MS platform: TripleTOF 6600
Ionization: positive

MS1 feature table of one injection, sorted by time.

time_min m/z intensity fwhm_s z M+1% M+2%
6.23 120.079 2.5e3 4 - - -
6.23 370.206 2.5e3 4 - - -
6.23 299.133 2.1e3 3 - - -
6.23 620.298 2.1e3 4 1 31 -
6.23 286.603 2.1e3 3 2 32 -
6.23 617.195 2.0e3 3 - - -
6.23 310.104 1.8e3 3 - - -
6.23 449.233 1.7e3 4 - - -
6.23 281.121 1.3e3 3 - - -
6.23 271.128 1.2e3 3 - - -
6.23 616.190 1.2e3 3 - - -
6.23 441.955 1.1e3 3 - - -
6.24 582.612 7.4e3 4 3 85 -
6.24 441.203 7.3e3 3 2 41 -
6.24 441.454 5.7e3 4 1 20 -
6.24 593.259 5.2e3 4 3 69 -
6.24 587.934 4.3e3 3 1 24 13
6.24 585.949 4.2e3 4 3 135 -
6.24 445.197 3.6e3 3 2 48 -
6.24 445.447 2.9e3 3 2 34 -
6.24 588.603 2.9e3 3 - - -
6.24 505.287 2.6e3 5 - - -
6.24 592.925 2.6e3 3 - - -
6.24 437.707 2.4e3 3 - - -
6.24 577.621 2.3e3 3 - - -
6.24 631.358 2.2e3 4 - - -
6.24 437.209 1.8e3 4 - - -
6.24 873.414 1.8e3 3 2 82 -
6.24 437.460 1.8e3 3 - - -
6.24 444.944 1.8e3 3 - - -
6.24 591.281 1.7e3 3 3 77 -
6.24 437.958 1.7e3 3 - - -
6.24 881.397 1.5e3 3 2 79 -
6.24 579.945 1.4e3 3 3 148 -
6.24 721.394 1.3e3 3 2 84 -
6.24 878.418 1.2e3 3 2 93 -
6.26 166.085 8.3e3 6 1 12 -
6.26 505.086 2.0e3 5 - - -
6.26 505.487 1.8e3 4 - - -
6.26 631.107 1.6e3 5 2 95 -
